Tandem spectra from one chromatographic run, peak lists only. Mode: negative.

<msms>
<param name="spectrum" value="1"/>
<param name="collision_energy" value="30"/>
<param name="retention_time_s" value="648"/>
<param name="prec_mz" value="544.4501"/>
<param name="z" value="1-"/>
<mz>81.0897 86.8751 118.0045 124.9069 148.8131 148.8206 148.8277 148.8360 148.8433 148.8508 148.8578 200.1384 389.7841 414.4478 452.2542 527.6528</mz>
<intensity>0.184 0.212 0.182 0.190 0.386 0.576 0.752 1.000 0.477 0.436 0.308 0.217 0.181 0.200 0.213 0.186</intensity>
</msms>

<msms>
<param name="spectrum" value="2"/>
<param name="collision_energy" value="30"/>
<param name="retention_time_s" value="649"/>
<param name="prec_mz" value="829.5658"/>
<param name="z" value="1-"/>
<mz>278.2209 279.2330 280.2362 281.2387 282.2400 769.5477</mz>
<intensity>0.059 0.790 1.000 0.566 0.130 0.097</intensity>
</msms>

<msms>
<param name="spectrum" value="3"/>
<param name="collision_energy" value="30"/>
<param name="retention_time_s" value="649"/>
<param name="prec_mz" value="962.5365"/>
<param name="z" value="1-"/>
<mz>112.9854 279.2324</mz>
<intensity>1.000 0.047</intensity>
</msms>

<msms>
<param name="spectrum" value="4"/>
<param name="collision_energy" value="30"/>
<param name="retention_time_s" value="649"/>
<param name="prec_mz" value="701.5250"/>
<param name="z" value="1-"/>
<mz>78.9588 140.0116 241.2167 279.2328 280.2363 701.5238</mz>
<intensity>0.196 1.000 0.046 0.133 0.126 0.858</intensity>
</msms>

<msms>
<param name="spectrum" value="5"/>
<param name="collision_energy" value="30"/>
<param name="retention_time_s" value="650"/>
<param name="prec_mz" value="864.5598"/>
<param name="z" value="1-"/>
<mz>78.9589 87.0160 148.8089 148.8193 148.8291 148.8397 148.8491 148.8584 152.9957 241.0113 242.0151 278.0085 279.2336 280.2369 283.2649 284.2687 285.2711 316.1741 420.2610 427.4924 462.0765 529.4707 660.5184 737.5629 755.5276 772.6782 864.5601</mz>
<intensity>0.081 0.086 0.135 0.187 0.333 0.322 0.226 0.105 0.107 0.399 0.094 0.084 0.312 0.293 0.209 0.249 0.092 0.087 0.110 0.097 0.086 0.101 0.142 0.085 0.086 0.097 1.000</intensity>
</msms>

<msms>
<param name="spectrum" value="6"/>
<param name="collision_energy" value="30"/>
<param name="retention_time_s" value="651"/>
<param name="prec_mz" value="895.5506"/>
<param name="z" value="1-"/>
<mz>112.9853 113.9884 279.2329</mz>
<intensity>1.000 0.043 0.045</intensity>
</msms>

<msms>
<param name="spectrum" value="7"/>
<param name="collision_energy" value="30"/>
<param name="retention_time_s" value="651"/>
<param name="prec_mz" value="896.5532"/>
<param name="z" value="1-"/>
<mz>96.0010 112.9854 113.9892 114.9897 187.0843 279.2332 280.2371 388.9876 521.1819 661.5616 845.4205</mz>
<intensity>0.042 1.000 0.075 0.069 0.042 0.059 0.067 0.041 0.043 0.042 0.040</intensity>
</msms>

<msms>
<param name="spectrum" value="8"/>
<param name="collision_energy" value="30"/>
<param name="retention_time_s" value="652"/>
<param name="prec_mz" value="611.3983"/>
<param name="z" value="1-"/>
<mz>107.9149 109.8634 148.0435 174.9635 174.9931 319.1839 382.9655 395.3892 406.6873 538.5861 543.5197 572.1146 611.3981</mz>
<intensity>0.015 0.017 0.015 0.014 0.017 0.016 0.017 0.238 0.016 0.017 0.017 0.016 1.000</intensity>
</msms>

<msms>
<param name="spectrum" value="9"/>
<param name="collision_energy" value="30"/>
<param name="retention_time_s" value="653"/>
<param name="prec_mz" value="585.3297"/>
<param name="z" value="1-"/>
<mz>159.0845</mz>
<intensity>1.000</intensity>
</msms>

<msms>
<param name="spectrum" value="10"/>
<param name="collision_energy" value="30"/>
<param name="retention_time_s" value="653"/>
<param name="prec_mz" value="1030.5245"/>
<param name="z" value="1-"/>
<mz>103.9129 112.9857 218.0952 249.9303 268.0594 449.0450</mz>
<intensity>0.212 1.000 0.218 0.208 0.238 0.221</intensity>
</msms>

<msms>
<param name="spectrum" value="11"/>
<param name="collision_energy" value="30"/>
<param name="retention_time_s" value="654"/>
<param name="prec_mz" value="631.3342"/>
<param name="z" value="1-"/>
<mz>159.0845</mz>
<intensity>1.000</intensity>
</msms>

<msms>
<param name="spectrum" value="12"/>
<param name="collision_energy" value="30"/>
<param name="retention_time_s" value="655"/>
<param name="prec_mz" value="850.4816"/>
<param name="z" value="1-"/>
<mz>255.2329 279.2327 452.2778 714.5074</mz>
<intensity>0.331 1.000 0.059 0.258</intensity>
</msms>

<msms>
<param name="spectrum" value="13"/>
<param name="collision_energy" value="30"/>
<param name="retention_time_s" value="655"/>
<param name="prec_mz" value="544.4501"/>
<mz>82.9517 94.9557 101.9528 102.1342 223.9108 232.1270 406.0369 406.1046</mz>
<intensity>0.684 0.981 0.701 0.820 0.910 0.827 1.000 0.868</intensity>
</msms>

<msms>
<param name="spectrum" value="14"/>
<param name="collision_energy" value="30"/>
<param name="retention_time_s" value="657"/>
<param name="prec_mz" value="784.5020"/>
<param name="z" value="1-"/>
<mz>152.9958 255.2327 256.2360 257.2390 279.2328 280.2361 281.2380 281.2489 283.2642 417.2415 716.5151</mz>
<intensity>0.086 0.211 0.166 0.082 1.000 0.617 0.135 0.135 0.160 0.065 0.107</intensity>
</msms>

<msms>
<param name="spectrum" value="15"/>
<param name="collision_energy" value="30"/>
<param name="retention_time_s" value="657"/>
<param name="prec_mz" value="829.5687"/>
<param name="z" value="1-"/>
<mz>278.2205 279.2330 280.2361 281.2387 282.2398 769.5497</mz>
<intensity>0.046 0.875 1.000 0.484 0.133 0.119</intensity>
</msms>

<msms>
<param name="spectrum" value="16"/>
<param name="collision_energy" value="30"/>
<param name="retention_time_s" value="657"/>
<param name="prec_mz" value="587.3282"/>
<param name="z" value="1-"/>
<mz>159.0845 160.0878 161.0813</mz>
<intensity>1.000 0.113 0.200</intensity>
</msms>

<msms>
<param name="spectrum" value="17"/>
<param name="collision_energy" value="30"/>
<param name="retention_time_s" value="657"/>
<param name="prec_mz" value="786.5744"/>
<mz>78.9588 89.0242 101.0241 119.0348 152.9956 278.2124 279.2329 281.2487 283.2641 415.2257 417.2407 419.2565 437.2671 560.5050 578.5151 699.4965 740.5669</mz>
<intensity>0.056 0.062 0.047 0.044 0.435 0.067 0.399 0.226 1.000 0.060 0.058 0.381 0.189 0.069 0.042 0.167 0.048</intensity>
</msms>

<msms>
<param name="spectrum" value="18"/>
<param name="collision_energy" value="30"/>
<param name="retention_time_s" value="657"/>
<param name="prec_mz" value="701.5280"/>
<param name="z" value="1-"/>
<mz>78.9588 140.0115 279.2326 280.2362 701.5234</mz>
<intensity>0.233 1.000 0.056 0.047 0.917</intensity>
</msms>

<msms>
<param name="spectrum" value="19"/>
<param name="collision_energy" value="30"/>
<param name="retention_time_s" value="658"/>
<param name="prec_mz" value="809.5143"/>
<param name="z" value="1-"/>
<mz>279.2328 280.2362 281.2484 282.2518 479.2973 741.5272</mz>
<intensity>1.000 0.733 0.573 0.417 0.041 0.136</intensity>
</msms>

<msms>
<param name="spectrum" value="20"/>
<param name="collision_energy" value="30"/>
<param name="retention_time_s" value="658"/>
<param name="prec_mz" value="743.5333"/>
<mz>140.0116 279.2328 280.2362 281.2393 282.2538 283.2546 284.2575 743.5326</mz>
<intensity>0.046 0.682 1.000 0.526 0.475 0.356 0.103 0.057</intensity>
</msms>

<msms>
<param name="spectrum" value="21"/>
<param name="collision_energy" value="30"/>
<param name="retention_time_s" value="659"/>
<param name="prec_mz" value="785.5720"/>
<mz>78.9586 152.0475 152.9956 167.0346 182.0584 204.0784 214.8651 221.0814 255.2330 256.2367 271.9123 279.2325 280.2363 281.2375 281.2487 282.2519 283.2637 284.2679 350.0609 406.6945 406.7691 406.7961 576.8062 698.4815 717.5182 721.5157 725.5605 753.5479 770.5488 779.9261 785.5712</mz>
<intensity>0.121 0.143 0.120 0.130 0.344 0.088 0.105 0.212 0.110 0.164 0.066 0.843 0.771 0.081 0.207 0.215 0.239 0.186 0.073 0.071 0.081 0.079 0.076 0.082 0.109 0.341 0.132 0.939 1.000 0.082 0.504</intensity>
</msms>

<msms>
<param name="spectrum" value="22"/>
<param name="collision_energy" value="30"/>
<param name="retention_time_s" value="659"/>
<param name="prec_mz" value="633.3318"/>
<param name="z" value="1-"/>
<mz>159.0845 160.0878 161.0814</mz>
<intensity>1.000 0.113 0.185</intensity>
</msms>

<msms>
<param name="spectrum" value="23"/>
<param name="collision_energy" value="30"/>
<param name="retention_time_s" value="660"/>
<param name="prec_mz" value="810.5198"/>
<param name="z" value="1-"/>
<mz>140.0112 279.2327 280.2362 281.2375 281.2487 282.2517 283.2545 479.2967 742.5288</mz>
<intensity>0.059 0.987 1.000 0.155 0.331 0.548 0.251 0.065 0.150</intensity>
</msms>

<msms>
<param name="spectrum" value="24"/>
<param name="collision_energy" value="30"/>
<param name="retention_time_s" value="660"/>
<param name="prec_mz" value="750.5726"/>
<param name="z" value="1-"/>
<mz>78.9586 168.0431 169.0457 227.2014 255.2328 277.2170 279.2335 688.5508 689.5506 690.5541</mz>
<intensity>0.044 0.125 0.049 0.273 0.167 0.075 0.105 0.099 0.130 1.000</intensity>
</msms>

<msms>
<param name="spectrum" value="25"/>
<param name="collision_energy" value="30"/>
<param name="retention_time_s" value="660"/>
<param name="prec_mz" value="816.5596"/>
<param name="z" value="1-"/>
<mz>112.9854 113.9887 245.2454 267.2328 268.2361 277.2176 278.2204 279.2329 280.2363 688.5468</mz>
<intensity>0.945 0.060 0.040 0.068 0.078 0.149 0.070 1.000 0.101 0.206</intensity>
</msms>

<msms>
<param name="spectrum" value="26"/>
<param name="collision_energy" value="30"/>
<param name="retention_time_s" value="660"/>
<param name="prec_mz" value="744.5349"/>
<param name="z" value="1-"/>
<mz>79.9299 89.0243 129.1242 140.0117 279.2325 280.2361 281.2397 281.2505 282.2404 282.2551 283.2552 284.2586 285.2614 473.4954 474.1646 536.5048 562.0426 570.8885 698.5563 744.5395</mz>
<intensity>0.044 0.057 0.043 0.050 0.684 1.000 0.495 0.283 0.131 0.441 0.372 0.139 0.042 0.040 0.048 0.197 0.048 0.043 0.042 0.089</intensity>
</msms>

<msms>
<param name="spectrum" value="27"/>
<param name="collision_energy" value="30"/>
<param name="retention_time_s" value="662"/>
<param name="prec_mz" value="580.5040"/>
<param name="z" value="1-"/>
<mz>145.8853 171.1023 172.1062 277.2169 278.2210 280.2658 281.2485 282.2522 282.2808 283.2642 284.2675 295.2276 296.2310 297.2436 298.2467 313.2383 314.2413 316.2566 504.4787 534.4888 580.5005</mz>
<intensity>0.043 0.096 0.048 0.122 0.172 0.043 0.383 0.278 0.054 1.000 0.934 0.779 0.737 0.232 0.232 0.157 0.136 0.053 0.117 0.250 0.056</intensity>
</msms>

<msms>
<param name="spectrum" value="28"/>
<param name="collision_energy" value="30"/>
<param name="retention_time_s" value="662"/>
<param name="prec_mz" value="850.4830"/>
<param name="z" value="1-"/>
<mz>255.2328 279.2328 452.2777 714.5084</mz>
<intensity>0.343 1.000 0.080 0.244</intensity>
</msms>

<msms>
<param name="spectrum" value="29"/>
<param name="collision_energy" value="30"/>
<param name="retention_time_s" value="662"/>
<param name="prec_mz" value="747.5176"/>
<mz>168.0430 687.5447</mz>
<intensity>0.171 1.000</intensity>
</msms>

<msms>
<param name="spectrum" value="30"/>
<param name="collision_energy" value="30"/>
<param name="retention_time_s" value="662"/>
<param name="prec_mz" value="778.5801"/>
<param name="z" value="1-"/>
<mz>78.9586 168.0430 227.2011 228.2052 253.2171 254.2205 255.2347 256.2364 257.2398 279.2334 280.2361 281.2486 282.2522 717.5540 718.5599</mz>
<intensity>0.105 0.432 0.180 0.117 0.366 0.312 0.137 0.194 0.086 0.065 0.042 0.213 0.189 0.041 1.000</intensity>
</msms>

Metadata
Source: Helicoverpa armigera
Mass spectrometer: Thermo Fusion Tribrid Orbitrap
Study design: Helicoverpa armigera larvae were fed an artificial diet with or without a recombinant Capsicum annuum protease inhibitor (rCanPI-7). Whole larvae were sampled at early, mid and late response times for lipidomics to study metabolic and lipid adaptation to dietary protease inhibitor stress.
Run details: material: whole larvae; time: early response (0.5-6 h); method: negative mode; treatment: artificial diet with rCanPI-7 protease inhibitor; medium: artificial diet
Dataset: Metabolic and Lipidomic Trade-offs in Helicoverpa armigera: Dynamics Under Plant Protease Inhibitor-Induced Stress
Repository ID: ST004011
